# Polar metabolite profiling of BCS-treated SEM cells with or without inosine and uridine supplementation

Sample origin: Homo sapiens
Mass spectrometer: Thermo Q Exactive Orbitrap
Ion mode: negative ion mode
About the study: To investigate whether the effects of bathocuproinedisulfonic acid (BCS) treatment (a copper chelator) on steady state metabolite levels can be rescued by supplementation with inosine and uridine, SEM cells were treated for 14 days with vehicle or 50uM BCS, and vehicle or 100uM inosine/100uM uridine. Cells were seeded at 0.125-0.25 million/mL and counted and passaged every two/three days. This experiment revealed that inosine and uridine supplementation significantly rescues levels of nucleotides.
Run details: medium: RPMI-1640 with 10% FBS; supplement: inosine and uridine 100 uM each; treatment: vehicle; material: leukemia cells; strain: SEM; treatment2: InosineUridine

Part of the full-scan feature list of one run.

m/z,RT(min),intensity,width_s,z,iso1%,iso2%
225.062,9.87,8.2e4,9,-,-,-
157.088,9.87,7.1e4,19,-,-,-
365.036,9.89,1.2e6,12,1,14,-
168.992,9.89,7.5e5,10,-,-,-
141.021,9.89,3.0e5,19,-,-,-
521.059,9.89,3.0e5,15,-,-,-
319.031,9.89,2.4e5,15,-,-,-
259.046,9.89,2.2e5,29,-,-,-
277.037,9.89,2.1e5,13,-,-,-
373.022,9.89,1.7e5,14,-,-,-
116.984,9.89,1.7e5,28,-,-,-
507.043,9.89,1.5e5,10,-,-,-
491.048,9.89,9.7e4,5,-,-,-
188.021,9.89,7.4e4,15,-,-,-
132.976,9.89,7.1e4,10,-,-,-
244.046,9.89,7.0e4,5,-,-,-
578.105,9.89,5.8e4,6,-,-,-
350.026,9.91,5.9e5,15,-,-,-
467.085,9.91,3.8e5,17,-,-,-
481.064,9.91,2.8e5,20,-,-,-
391.088,9.91,1.4e5,17,-,-,-
93.035,9.91,9.3e4,27,-,-,-
458.902,9.91,9.2e4,12,-,-,-
323.062,9.93,1.5e6,36,-,-,-
321.046,9.93,1.2e6,13,1,14,-
303.036,9.93,7.0e5,22,-,-,-
461.057,9.93,3.4e5,13,-,-,-
539.069,9.93,3.3e5,23,-,-,-
409.032,9.93,2.0e5,9,-,-,-
388.021,9.93,1.4e5,10,-,-,-
427.042,9.93,1.4e5,8,-,-,-
162.050,9.93,1.2e5,15,-,-,-
153.021,9.93,1.1e5,6,-,-,-
199.026,9.93,1.1e5,9,-,-,-
466.089,9.93,1.1e5,6,-,-,-
389.017,9.95,5.9e5,10,1,13,-
537.053,9.95,5.7e5,9,-,-,-
579.102,9.95,2.1e5,16,-,-,-
493.064,9.95,2.0e5,49,-,-,-
536.057,9.95,1.7e5,6,-,-,-
502.951,9.95,1.5e5,10,-,-,-
480.982,9.97,2.7e5,16,-,-,-
289.033,9.97,2.4e5,17,-,-,-
365.084,9.97,1.6e5,19,-,-,-
340.204,9.97,9.3e4,9,-,-,-
404.028,9.97,8.9e4,6,-,-,-
130.089,9.97,8.7e4,12,-,-,-
100.986,9.99,1.5e5,20,-,-,-
195.031,9.99,1.3e5,7,-,-,-
149.010,9.99,6.5e4,5,-,-,-
602.987,10.00,3.0e5,59,-,-,-
91.022,10.00,1.2e5,10,-,-,-
294.179,10.00,1.1e5,6,-,-,-
145.052,10.00,9.1e4,28,-,-,-
72.993,10.02,6.3e5,6,-,-,-
273.025,10.02,4.1e5,19,-,-,-
324.065,10.02,2.5e5,33,-,-,-
217.036,10.04,6.9e5,23,-,-,-
168.985,10.04,5.5e5,118,-,-,-
477.069,10.04,2.8e5,31,-,-,-
257.030,10.04,2.1e5,22,-,-,-
459.001,10.06,7.0e5,13,-,-,-
452.992,10.06,4.2e5,9,-,-,-
197.010,10.06,2.0e5,7,-,-,-
474.975,10.06,1.7e5,8,-,-,-
115.078,10.06,1.4e5,10,-,-,-
135.039,10.08,1.5e6,8,-,-,-
307.048,10.08,1.0e6,29,1,12,-
157.013,10.08,9.8e5,45,-,-,-
426.031,10.08,8.3e5,13,-,-,-
207.004,10.08,5.7e5,8,-,-,-
249.062,10.08,2.7e5,22,-,-,-
96.960,10.08,2.6e5,15,-,-,-
218.024,10.08,2.4e5,23,-,-,-
713.505,10.08,1.9e5,21,-,-,-
101.005,10.08,1.9e5,48,-,-,-
129.032,10.08,1.7e5,34,-,-,-
101.003,10.08,1.6e5,35,-,-,-
84.009,10.08,1.1e5,28,-,-,-
534.969,10.10,1.2e6,13,1,27,-
71.014,10.10,5.9e5,6,-,-,-
795.055,10.10,4.2e5,10,-,-,-
89.006,10.10,3.1e5,16,-,-,-
439.984,10.10,3.1e5,13,-,-,-
290.008,10.10,2.9e5,7,-,-,-
531.083,10.10,2.4e5,10,-,-,-
598.103,10.10,2.1e5,26,-,-,-
171.031,10.10,1.7e5,23,-,-,-
178.993,10.10,1.4e5,42,-,-,-
228.997,10.12,1.4e6,52,-,-,-
422.998,10.12,9.6e5,38,-,-,-
332.062,10.12,6.8e5,14,-,-,-
88.986,10.12,2.8e5,28,-,-,-
73.029,10.12,1.8e5,24,-,-,-
647.006,10.14,1.5e6,14,1,31,-
423.046,10.14,1.3e6,20,-,-,-
72.993,10.14,1.3e6,14,-,-,-
282.020,10.14,1.1e6,15,-,-,-
533.205,10.14,2.2e5,17,-,-,-
453.993,10.14,1.6e5,10,-,-,-
139.995,10.14,1.4e5,13,-,-,-
134.988,10.16,1.2e6,8,-,-,-
261.025,10.16,4.3e5,15,-,-,-
207.095,10.16,3.0e5,12,-,-,-
242.013,10.16,2.1e5,19,-,-,-
135.074,10.18,1.5e6,17,-,-,-
304.982,10.18,9.5e5,22,-,-,-
135.023,10.18,8.4e5,12,-,-,-
423.255,10.18,4.2e5,12,-,-,-
311.062,10.18,2.9e5,22,-,-,-
281.051,10.18,2.3e5,17,-,-,-
511.074,10.18,1.7e5,51,-,-,-
422.984,10.20,5.6e5,33,-,-,-
422.792,10.20,5.2e5,12,-,-,-
195.052,10.20,4.6e5,17,-,-,-
105.758,10.20,4.5e5,36,-,-,-
424.055,10.20,4.3e5,29,-,-,-
306.051,10.20,3.4e5,17,-,-,-
423.069,10.20,3.0e5,16,-,-,-
278.056,10.20,2.9e5,38,-,-,-
368.485,10.20,2.5e5,5,-,-,-
417.041,10.20,2.1e5,10,-,-,-
649.012,10.20,2.0e5,10,-,-,-
199.171,10.20,1.6e5,8,-,-,-
279.052,10.22,1.2e6,48,-,-,-
134.991,10.22,8.0e5,16,-,-,-
71.014,10.22,4.7e5,9,-,-,-
587.979,10.22,3.9e5,17,-,-,-
291.036,10.22,1.4e5,22,-,-,-
74.001,10.22,1.4e5,15,-,-,-
402.995,10.24,1.0e6,16,-,-,-
283.264,10.24,5.2e5,6,-,-,-
307.989,10.24,2.3e5,55,-,-,-
93.035,10.24,1.8e5,27,-,-,-
81.778,10.24,1.7e5,10,-,-,-
205.160,10.24,1.4e5,6,-,-,-
367.486,10.26,7.8e5,16,-,-,-
135.049,10.26,4.5e5,7,-,-,-
189.022,10.26,3.1e5,22,-,-,-
363.068,10.26,2.5e5,37,-,-,-
158.926,10.26,1.8e5,9,-,-,-
293.486,10.26,1.8e5,15,-,-,-
141.021,10.26,1.5e5,22,-,-,-
81.778,10.26,9.3e4,7,-,-,-
264.474,10.28,8.6e5,17,-,-,-
78.959,10.28,4.6e5,22,-,-,-
392.903,10.28,3.7e5,20,-,-,-
228.984,10.28,2.7e5,17,-,-,-
757.967,10.28,2.4e5,22,-,-,-
153.020,10.28,1.7e5,23,-,-,-
380.036,10.29,1.5e6,30,1,29,-
390.036,10.29,1.2e6,6,-,-,-
134.049,10.29,7.0e5,30,-,-,-
190.037,10.29,5.8e5,6,-,-,-
381.048,10.29,3.8e5,7,-,-,-
164.058,10.29,3.5e5,6,-,-,-
192.024,10.29,2.7e5,8,-,-,-
244.059,10.29,2.5e5,10,-,-,-
493.064,10.29,2.4e5,10,-,-,-
242.177,10.29,2.2e5,31,-,-,-
399.042,10.29,1.8e5,20,-,-,-
174.042,10.29,1.8e5,9,-,-,-
130.016,10.29,1.4e5,10,-,-,-
545.968,10.31,3.7e5,15,-,-,-
367.987,10.31,2.0e5,21,-,-,-
346.057,10.31,9.2e4,17,-,-,-
379.067,10.33,7.1e5,19,-,-,-
267.036,10.33,3.2e5,29,-,-,-
367.974,10.33,1.7e5,17,-,-,-
227.202,10.33,1.4e5,10,-,-,-
561.909,10.33,9.3e4,14,-,-,-
309.046,10.35,1.3e6,16,1,11,-
185.010,10.35,1.8e5,12,-,-,-
389.016,10.35,1.6e5,20,-,-,-
297.153,10.35,1.3e5,19,-,-,-
115.078,10.35,1.1e5,19,-,-,-
345.027,10.35,1.1e5,10,-,-,-
326.188,10.35,1.1e5,26,-,-,-
230.000,10.35,1.0e5,37,-,-,-
241.012,10.37,3.8e5,13,-,-,-
452.992,10.37,2.8e5,13,-,-,-
422.976,10.37,2.1e5,15,-,-,-
164.029,10.37,1.9e5,20,-,-,-
172.987,10.37,1.2e5,30,-,-,-
96.009,10.37,1.2e5,35,-,-,-
112.014,10.37,1.1e5,22,-,-,-
281.464,10.39,2.2e5,12,-,-,-
135.044,10.39,2.2e5,13,-,-,-
188.983,10.39,1.6e5,14,-,-,-
139.005,10.39,1.3e5,37,-,-,-
351.021,10.39,1.1e5,7,-,-,-
111.021,10.39,8.4e4,28,-,-,-
417.069,10.39,8.3e4,10,-,-,-
87.009,10.41,9.6e5,9,-,-,-
422.791,10.41,2.3e5,23,-,-,-
372.004,10.41,2.2e5,17,-,-,-
423.069,10.41,1.8e5,21,-,-,-
158.926,10.41,1.3e5,10,-,-,-
115.041,10.41,1.3e5,22,-,-,-
202.037,10.41,1.1e5,7,-,-,-
